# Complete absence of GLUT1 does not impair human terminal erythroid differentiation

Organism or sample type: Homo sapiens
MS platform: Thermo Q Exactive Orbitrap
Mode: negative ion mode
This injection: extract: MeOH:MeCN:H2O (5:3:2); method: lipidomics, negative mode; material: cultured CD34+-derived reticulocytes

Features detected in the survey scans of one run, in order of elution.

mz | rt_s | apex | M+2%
315.1450 | 175 | 2.3e4 | -
745.1400 | 175 | 2.1e4 | -
824.5091 | 176 | 1.5e5 | -
477.3585 | 176 | 1.4e5 | -
417.3374 | 176 | 6.6e4 | -
488.2726 | 176 | 5.5e4 | -
804.5394 | 176 | 5.2e4 | -
423.3480 | 176 | 3.5e4 | -
375.1814 | 176 | 3.5e4 | -
950.5266 | 176 | 3.4e4 | -
257.1032 | 176 | 2.7e4 | -
789.5472 | 176 | 2.3e4 | -
925.5215 | 176 | 1.4e5 | -
818.5552 | 176 | 1.0e5 | -
1001.5530 | 176 | 1.0e5 | -
927.5355 | 176 | 8.3e4 | -
977.5523 | 176 | 8.3e4 | -
500.2723 | 176 | 7.1e4 | -
901.6651 | 176 | 5.3e4 | -
158.0812 | 176 | 2.7e4 | -
395.3530 | 176 | 2.6e4 | -
860.5655 | 177 | 1.1e5 | -
479.3740 | 177 | 6.0e4 | -
462.2574 | 177 | 6.0e4 | -
474.3626 | 177 | 5.4e4 | -
786.5289 | 177 | 4.5e4 | -
228.1237 | 177 | 2.6e4 | -
828.5382 | 177 | 1.5e5 | -
842.5186 | 177 | 1.0e5 | -
816.5396 | 177 | 8.8e4 | -
792.4934 | 177 | 6.1e4 | -
1149.6907 | 177 | 5.9e4 | -
677.4343 | 177 | 4.8e4 | -
553.3751 | 177 | 4.5e4 | -
815.4886 | 177 | 4.1e4 | -
903.5596 | 177 | 3.2e4 | -
1287.7785 | 177 | 3.1e4 | -
512.7742 | 177 | 3.0e4 | -
840.5403 | 177 | 2.1e4 | -
879.5689 | 178 | 1.3e5 | 24
359.2958 | 178 | 1.1e5 | -
958.6013 | 178 | 6.3e4 | -
749.5460 | 178 | 6.2e4 | -
383.3533 | 178 | 5.6e4 | -
495.4423 | 178 | 5.1e4 | -
310.2753 | 178 | 5.0e4 | -
521.0829 | 178 | 2.0e4 | -
571.2407 | 178 | 1.5e5 | -
901.5457 | 178 | 8.8e4 | -
852.5433 | 178 | 6.2e4 | -
774.5291 | 178 | 4.7e4 | -
850.5250 | 178 | 4.0e4 | -
791.4874 | 178 | 3.9e4 | -
152.0706 | 178 | 2.7e4 | -
313.2384 | 178 | 2.2e4 | -
168.0017 | 178 | 2.2e4 | -
186.1128 | 178 | 2.1e4 | -
131.0701 | 178 | 1.9e4 | -
607.4219 | 179 | 1.7e5 | -
1015.6267 | 179 | 1.2e5 | -
664.4565 | 179 | 1.0e5 | -
967.5710 | 179 | 9.2e4 | -
944.6237 | 179 | 4.6e4 | -
314.0784 | 179 | 3.8e4 | -
1003.5668 | 179 | 3.7e4 | -
770.5357 | 179 | 3.7e4 | -
827.5669 | 179 | 2.1e4 | -
298.0466 | 179 | 2.0e4 | -
465.4314 | 180 | 1.2e5 | -
865.5041 | 180 | 8.8e4 | -
854.5546 | 180 | 8.4e4 | -
557.4210 | 180 | 7.1e4 | -
1027.5679 | 180 | 5.2e4 | -
636.4142 | 180 | 4.1e4 | -
513.7820 | 180 | 2.2e4 | -
800.5449 | 180 | 1.2e5 | -
992.6818 | 180 | 1.0e5 | -
335.2958 | 180 | 1.0e5 | -
835.5456 | 180 | 9.3e4 | -
795.9338 | 180 | 9.0e4 | -
775.5619 | 180 | 5.7e4 | -
767.4869 | 180 | 5.0e4 | -
812.5440 | 180 | 4.1e4 | -
820.9676 | 180 | 3.4e4 | -
728.4886 | 180 | 3.2e4 | -
213.1128 | 180 | 2.8e4 | -
479.4471 | 180 | 2.7e4 | -
144.1099 | 180 | 2.0e4 | -
758.5337 | 181 | 5.7e4 | -
391.3056 | 181 | 4.5e4 | -
207.1134 | 181 | 2.4e4 | -
929.5809 | 182 | 1.7e5 | -
992.5751 | 182 | 1.4e5 | -
774.4937 | 182 | 8.5e4 | -
461.3639 | 182 | 8.1e4 | -
1089.5622 | 182 | 6.2e4 | -
201.1126 | 182 | 5.6e4 | -
912.5600 | 182 | 3.0e4 | -
299.1865 | 182 | 1.8e4 | -
902.6133 | 182 | 1.6e5 | -
621.4378 | 182 | 1.3e5 | -
732.5175 | 182 | 1.2e5 | -
757.9160 | 182 | 1.1e5 | -
730.5034 | 182 | 8.1e4 | -
752.4880 | 182 | 7.8e4 | -
833.5327 | 182 | 5.2e4 | -
323.2956 | 182 | 3.1e4 | -
814.5613 | 182 | 9.0e4 | -
905.5206 | 182 | 7.3e4 | -
882.5865 | 182 | 5.7e4 | -
845.5730 | 182 | 4.9e4 | -
771.5067 | 182 | 4.5e4 | -
283.2580 | 182 | 3.7e4 | -
657.4956 | 182 | 2.6e4 | -
221.1543 | 182 | 2.3e4 | -
329.2882 | 183 | 1.7e5 | -
361.3115 | 183 | 1.5e5 | -
1151.7073 | 183 | 1.2e5 | -
375.2937 | 183 | 6.4e4 | -
623.3085 | 183 | 5.8e4 | -
711.4576 | 183 | 5.5e4 | -
828.5769 | 183 | 3.6e4 | -
453.1686 | 183 | 2.8e4 | -
172.0970 | 183 | 2.3e4 | -
165.8364 | 183 | 2.1e4 | -
509.2592 | 183 | 2.1e4 | -
1050.6169 | 183 | 1.1e5 | -
881.5202 | 183 | 8.2e4 | -
743.4863 | 183 | 6.5e4 | -
780.4827 | 183 | 5.0e4 | -
158.0812 | 183 | 2.1e4 | -
844.5708 | 184 | 8.4e4 | -
259.1185 | 184 | 2.5e4 | -
221.0814 | 184 | 2.5e4 | -
456.2497 | 185 | 1.6e5 | -
778.5032 | 185 | 8.2e4 | -
578.4200 | 185 | 4.4e4 | -
742.5041 | 185 | 3.0e4 | -
298.2470 | 185 | 1.9e4 | -
515.2143 | 185 | 1.6e5 | -
717.4508 | 185 | 1.1e5 | -
818.5895 | 185 | 7.2e4 | -
842.5911 | 185 | 4.9e4 | -
459.3270 | 185 | 4.5e4 | -
159.1016 | 185 | 3.0e4 | -
714.5084 | 185 | 2.8e4 | -
183.0039 | 185 | 2.8e4 | -
937.5829 | 186 | 1.9e5 | -
517.2630 | 186 | 1.7e5 | -
580.3392 | 186 | 1.6e5 | -
907.5356 | 186 | 1.1e5 | -
840.5765 | 186 | 3.7e4 | -
271.1916 | 186 | 2.7e4 | -
215.1284 | 186 | 2.5e4 | -
829.5805 | 186 | 2.5e4 | -
780.5189 | 186 | 1.5e5 | -
387.3269 | 186 | 1.3e5 | -
240.0582 | 186 | 8.5e4 | -
762.5085 | 186 | 7.8e4 | -
821.9743 | 186 | 7.5e4 | -
779.5072 | 186 | 4.4e4 | -
883.5895 | 186 | 3.8e4 | -
804.5173 | 186 | 3.8e4 | -
786.5639 | 186 | 3.7e4 | -
153.8675 | 186 | 3.5e4 | -
148.0756 | 186 | 3.1e4 | -
301.1446 | 186 | 3.1e4 | -
151.0501 | 186 | 2.8e4 | -
876.1463 | 186 | 2.5e4 | -
211.1698 | 186 | 2.0e4 | -
250.1447 | 187 | 1.5e5 | -
757.5524 | 187 | 6.3e4 | -
719.4893 | 187 | 5.5e4 | -
171.0191 | 187 | 3.0e4 | -
844.6073 | 187 | 2.5e4 | -
270.2156 | 187 | 2.1e4 | -
985.6048 | 188 | 1.8e5 | -
1125.6888 | 188 | 1.6e5 | -
432.3606 | 188 | 1.3e5 | -
775.5612 | 188 | 1.0e5 | -
884.6015 | 188 | 9.4e4 | -
431.3530 | 188 | 7.1e4 | -
863.5760 | 188 | 7.1e4 | -
1020.7127 | 188 | 6.1e4 | -
537.4890 | 188 | 5.4e4 | -
1010.5847 | 188 | 5.1e4 | -
942.6052 | 188 | 3.6e4 | -
141.0909 | 188 | 2.1e4 | -
745.5038 | 188 | 1.7e5 | -
886.6179 | 188 | 6.9e4 | -
880.5098 | 188 | 4.2e4 | -
221.1542 | 188 | 2.9e4 | -
153.0658 | 188 | 2.5e4 | -
507.4782 | 189 | 1.7e5 | -
521.4935 | 189 | 3.1e4 | -
924.4532 | 189 | 2.9e4 | -
131.0701 | 189 | 2.3e4 | -
709.5064 | 190 | 1.9e5 | 41
815.5547 | 190 | 1.9e5 | -
341.1971 | 190 | 7.4e4 | -
739.5110 | 190 | 5.9e4 | -
215.0093 | 190 | 3.0e4 | -
239.0958 | 190 | 2.9e4 | -
219.9771 | 190 | 2.7e4 | -
758.4990 | 191 | 1.6e5 | -
783.5380 | 191 | 8.1e4 | -
771.5757 | 191 | 7.1e4 | -
288.1817 | 191 | 2.2e4 | -
745.5509 | 191 | 1.8e5 | -
969.6086 | 191 | 1.3e5 | -
449.2944 | 191 | 9.4e4 | -
719.4657 | 191 | 5.3e4 | -
792.5182 | 191 | 4.1e4 | -
614.5113 | 191 | 4.1e4 | -
389.3425 | 192 | 1.8e5 | -
909.5496 | 192 | 1.4e5 | -
857.5138 | 192 | 1.1e5 | -
1270.7611 | 192 | 2.0e5 | -
367.3580 | 192 | 1.6e5 | -
225.0247 | 192 | 1.5e5 | -
240.0583 | 192 | 1.4e5 | -
671.4664 | 192 | 1.4e5 | -
241.0562 | 192 | 9.6e4 | -
325.0783 | 192 | 9.0e4 | -
536.3809 | 192 | 7.9e4 | -
635.5626 | 192 | 5.4e4 | -
241.1077 | 192 | 4.6e4 | -
806.5346 | 192 | 4.4e4 | -
373.1869 | 192 | 3.3e4 | -
673.5262 | 194 | 2.0e5 | -
750.5401 | 194 | 1.8e5 | -
136.8903 | 194 | 1.8e5 | -
892.5179 | 194 | 1.6e5 | -
868.4852 | 194 | 8.3e4 | -
1109.6935 | 194 | 7.2e4 | -
154.0863 | 194 | 6.6e4 | -
135.8934 | 194 | 5.8e4 | -
745.4803 | 194 | 5.4e4 | -
520.3919 | 194 | 4.2e4 | -
1027.1628 | 194 | 4.2e4 | -
226.9942 | 194 | 4.2e4 | -
283.1915 | 194 | 3.4e4 | -
1159.1689 | 194 | 3.1e4 | -
721.4788 | 194 | 1.1e5 | -
777.5780 | 194 | 1.0e5 | -
614.3585 | 194 | 1.0e5 | -
765.5268 | 194 | 8.9e4 | -
539.3257 | 194 | 5.5e4 | -
221.0814 | 194 | 3.6e4 | -
773.5826 | 195 | 1.9e5 | -
697.4818 | 195 | 1.4e5 | -
579.5354 | 195 | 1.1e5 | -
1025.1638 | 195 | 6.6e4 | -
815.5188 | 195 | 6.2e4 | -
952.4816 | 195 | 5.2e4 | -
223.1447 | 195 | 5.2e4 | -
800.5520 | 196 | 1.8e5 | -
166.0864 | 196 | 1.5e5 | -
938.5480 | 197 | 1.9e5 | -
673.4826 | 197 | 1.5e5 | -
798.5641 | 198 | 1.6e5 | -
267.0659 | 200 | 8.0e4 | -
1195.7646 | 200 | 7.9e4 | -
242.1757 | 200 | 5.4e4 | -
165.0182 | 200 | 5.4e4 | -
743.1392 | 201 | 1.5e5 | -
849.5848 | 201 | 1.2e5 | -
365.1640 | 201 | 1.2e5 | -
288.9954 | 201 | 8.3e4 | -
965.1961 | 201 | 7.3e4 | -
329.1607 | 201 | 6.1e4 | -
255.2255 | 201 | 4.9e4 | -
257.1396 | 201 | 4.7e4 | -
409.4048 | 202 | 1.6e5 | -
853.5732 | 202 | 1.5e5 | -
425.1853 | 202 | 6.4e4 | -
199.0971 | 202 | 4.9e4 | -
720.6148 | 203 | 1.8e5 | -
423.4206 | 203 | 1.2e5 | -
605.4462 | 203 | 8.8e4 | -
170.1177 | 203 | 8.6e4 | -
481.4260 | 203 | 8.5e4 | -
215.0922 | 203 | 7.7e4 | -
251.0593 | 203 | 6.6e4 | -
325.0782 | 203 | 5.8e4 | -
184.0972 | 203 | 5.6e4 | -
838.5972 | 205 | 1.8e5 | -
271.1190 | 205 | 5.9e4 | -
926.6071 | 206 | 1.7e5 | -
882.6207 | 206 | 1.5e5 | -
475.3902 | 206 | 7.5e4 | -
228.1600 | 206 | 7.5e4 | -
157.0972 | 206 | 6.1e4 | -
833.5101 | 206 | 4.8e4 | -
229.1441 | 206 | 4.8e4 | -
1025.1623 | 206 | 4.6e4 | -
549.4214 | 206 | 4.4e4 | -
800.5589 | 207 | 1.5e5 | -
230.1395 | 207 | 1.5e5 | -
881.6071 | 207 | 1.1e5 | -
519.3905 | 207 | 1.1e5 | -
866.6291 | 207 | 7.8e4 | -
536.3811 | 207 | 6.9e4 | -
167.0816 | 207 | 5.8e4 | -
216.1238 | 207 | 4.0e4 | -
883.6194 | 209 | 1.9e5 | -
936.6304 | 209 | 1.9e5 | -
365.2184 | 209 | 1.4e5 | -
899.6141 | 209 | 1.3e5 | -
850.5550 | 209 | 8.8e4 | -
150.0663 | 209 | 3.5e4 | -
850.4692 | 210 | 1.8e5 | -
835.5244 | 210 | 1.7e5 | -
928.6299 | 210 | 1.7e5 | -
772.5865 | 210 | 1.6e5 | -
922.6533 | 210 | 1.4e5 | -
858.5648 | 210 | 1.3e5 | -
451.4520 | 210 | 1.1e5 | -
674.5712 | 210 | 8.4e4 | -
703.5990 | 210 | 6.7e4 | -
809.5110 | 210 | 6.4e4 | -
317.1608 | 210 | 3.9e4 | -
373.1873 | 210 | 3.6e4 | -
973.7725 | 211 | 1.6e5 | -
677.5504 | 211 | 9.1e4 | -
757.5982 | 211 | 7.8e4 | -
927.6362 | 211 | 5.5e4 | -
747.5671 | 211 | 5.0e4 | -
954.6486 | 211 | 5.0e4 | -
606.4479 | 211 | 3.3e4 | -
313.1658 | 211 | 3.2e4 | -
827.5601 | 211 | 3.1e4 | -
769.6204 | 211 | 1.5e5 | -
925.6660 | 211 | 1.3e5 | -
821.5930 | 211 | 1.2e5 | -
465.4677 | 211 | 7.9e4 | -
932.6753 | 211 | 6.8e4 | -
886.5553 | 211 | 5.3e4 | -
938.6450 | 211 | 4.7e4 | -
711.6259 | 211 | 4.7e4 | -
852.4830 | 211 | 3.9e4 | -
733.5510 | 211 | 3.6e4 | -
700.5891 | 212 | 1.2e5 | -
901.6295 | 212 | 8.3e4 | -
624.5575 | 212 | 7.7e4 | -
627.5319 | 212 | 6.1e4 | -
697.3281 | 212 | 4.4e4 | -
900.5933 | 212 | 3.1e4 | -
675.5204 | 212 | 1.2e5 | -
793.5856 | 212 | 3.8e4 | -
885.6342 | 212 | 1.5e5 | -
651.5209 | 212 | 8.7e4 | -
703.5635 | 212 | 8.2e4 | -
878.5016 | 212 | 6.7e4 | -
674.1844 | 212 | 4.0e4 | -
737.5950 | 212 | 3.5e4 | -
860.5800 | 213 | 1.7e5 | -
863.5552 | 213 | 1.7e5 | -
835.6187 | 213 | 1.5e5 | -
975.7876 | 213 | 1.2e5 | -
808.5984 | 213 | 1.1e5 | -
924.6714 | 213 | 8.9e4 | -
705.6771 | 213 | 6.2e4 | -
759.5665 | 213 | 3.8e4 | -
371.0660 | 213 | 3.5e4 | -
677.4501 | 213 | 3.4e4 | -
381.3377 | 213 | 3.0e4 | -
676.5891 | 213 | 1.8e5 | -
650.5734 | 213 | 1.5e5 | -
653.5485 | 213 | 1.4e5 | -
626.5287 | 213 | 4.8e4 | -
822.6046 | 213 | 4.6e4 | -
971.6536 | 214 | 7.8e4 | -
911.6506 | 214 | 6.6e4 | -
956.6681 | 214 | 6.2e4 | -
929.6511 | 214 | 5.2e4 | -
862.5572 | 214 | 3.5e4 | -
848.5853 | 214 | 3.2e4 | -
417.3228 | 214 | 2.8e4 | -
934.6916 | 215 | 1.5e5 | -
642.5804 | 215 | 1.2e5 | -
959.6437 | 215 | 5.3e4 | -
932.6240 | 215 | 4.6e4 | -
900.6812 | 215 | 1.7e5 | -
884.6741 | 215 | 1.6e5 | -
675.6668 | 215 | 1.1e5 | -
493.4994 | 215 | 7.1e4 | -
887.6495 | 215 | 5.2e4 | -
169.0974 | 215 | 3.3e4 | -
797.5516 | 215 | 3.1e4 | -
1027.1634 | 215 | 2.4e4 | -
728.6211 | 216 | 1.3e5 | -
731.5969 | 216 | 1.2e5 | -
423.4212 | 216 | 9.5e4 | -
653.5370 | 216 | 6.1e4 | -
926.6873 | 216 | 5.9e4 | -
687.5449 | 216 | 3.5e4 | -
143.9904 | 216 | 2.7e4 | -
155.0817 | 216 | 2.3e4 | -
135.0440 | 216 | 2.2e4 | -
